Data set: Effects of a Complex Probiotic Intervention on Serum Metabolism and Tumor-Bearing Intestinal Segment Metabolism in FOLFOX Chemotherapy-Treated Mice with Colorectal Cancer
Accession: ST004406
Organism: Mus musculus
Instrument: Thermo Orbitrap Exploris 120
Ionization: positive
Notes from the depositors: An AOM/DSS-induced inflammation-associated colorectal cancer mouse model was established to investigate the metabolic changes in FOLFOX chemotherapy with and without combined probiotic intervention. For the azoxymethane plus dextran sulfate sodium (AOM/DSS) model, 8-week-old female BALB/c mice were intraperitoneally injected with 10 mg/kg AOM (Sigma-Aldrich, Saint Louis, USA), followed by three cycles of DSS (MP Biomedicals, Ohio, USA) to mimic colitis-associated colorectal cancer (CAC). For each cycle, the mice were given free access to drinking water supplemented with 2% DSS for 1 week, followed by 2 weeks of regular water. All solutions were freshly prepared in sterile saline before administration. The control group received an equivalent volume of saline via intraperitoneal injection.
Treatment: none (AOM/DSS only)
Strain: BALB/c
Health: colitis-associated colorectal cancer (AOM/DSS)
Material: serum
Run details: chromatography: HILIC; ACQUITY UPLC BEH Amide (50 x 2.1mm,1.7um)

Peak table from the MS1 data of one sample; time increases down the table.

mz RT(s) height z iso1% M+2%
155.045 216 8.3e4 - - -
158.154 216 8.3e4 - - -
200.103 216 8.2e4 - - -
164.029 216 7.9e4 - - -
316.188 216 7.2e4 - - -
139.123 216 6.8e4 - - -
112.087 217 3.3e6 1 6 -
83.060 217 1.1e6 - - -
95.060 217 4.1e5 - - -
145.108 217 3.4e5 - - -
224.068 217 2.9e5 - - -
170.025 217 2.6e5 - - -
188.082 217 2.4e5 1 12 -
181.028 217 2.3e5 - - -
102.066 217 1.7e5 - - -
188.176 217 1.1e5 - - -
76.039 217 1.1e5 - - -
139.062 217 9.5e4 - - -
114.077 217 8.8e4 - - -
151.062 217 6.7e4 - - -
93.082 218 3.0e6 1 4 -
92.098 218 2.5e6 - - -
330.191 218 1.6e6 - - -
104.071 218 6.4e5 - - -
128.082 218 2.1e5 - - -
109.102 218 1.8e5 - - -
86.060 218 1.8e5 - - -
73.059 218 1.6e5 - - -
87.044 218 1.6e5 - - -
81.045 218 1.1e5 - - -
141.077 218 1.1e5 - - -
202.071 218 7.7e4 - - -
214.113 218 6.8e4 - - -
276.156 219 5.6e5 - - -
216.134 219 2.7e5 - - -
255.145 219 1.1e5 - - -
209.129 219 1.0e5 - - -
241.155 219 2.1e6 1 12 -
120.066 219 1.6e6 1 5 -
174.087 219 1.1e6 1 8 -
283.084 219 1.0e6 - - -
166.053 219 6.4e5 1 6 -
244.075 219 6.1e5 - - -
231.170 219 4.9e5 - - -
261.102 219 3.9e5 - - -
220.106 219 2.7e5 - - -
189.123 219 2.6e5 - - -
281.150 219 2.5e5 - - -
299.058 219 2.0e5 - - -
157.061 219 1.1e5 - - -
131.081 219 1.1e5 - - -
217.154 219 1.0e5 - - -
137.107 219 8.6e4 - - -
102.055 220 4.4e5 - - -
184.133 220 2.8e5 - - -
122.081 220 1.9e5 - - -
132.113 220 1.6e5 - - -
115.087 220 1.5e5 - - -
276.196 220 1.2e5 - - -
257.161 220 1.1e5 - - -
145.097 220 1.0e5 - - -
213.065 220 8.3e4 - - -
289.176 220 8.0e4 - - -
163.050 220 7.5e4 - - -
145.061 220 7.3e4 - - -
110.071 220 7.3e4 - - -
98.060 220 6.5e4 - - -
171.113 221 1.8e5 - - -
358.186 221 1.2e5 - - -
84.044 222 2.6e6 1 4 -
262.129 222 3.3e5 - - -
297.145 222 3.1e5 - - -
253.015 222 2.5e5 - - -
300.085 222 1.7e5 - - -
318.987 222 1.4e5 - - -
379.008 222 1.1e5 - - -
295.026 222 1.0e5 - - -
298.000 222 1.0e5 - - -
266.173 222 9.7e4 - - -
186.149 222 9.5e4 - - -
381.074 222 8.6e4 - - -
195.123 222 8.5e4 - - -
178.058 222 6.6e4 - - -
570.264 222 6.6e4 - - -
358.979 222 6.4e4 - - -
175.119 223 2.8e6 1 7 -
191.040 223 1.6e6 1 6 -
176.128 223 1.4e6 - - -
185.032 223 7.8e5 - - -
156.077 223 7.4e5 1 6 -
101.071 223 6.2e5 - - -
174.149 223 4.4e5 - - -
151.048 223 4.3e5 - - -
359.125 223 4.0e5 - - -
214.107 223 3.9e5 - - -
152.032 223 3.6e5 - - -
359.092 223 3.6e5 - - -
182.081 223 2.9e5 - - -
148.074 223 2.5e5 - - -
430.162 223 1.8e5 1 19 -
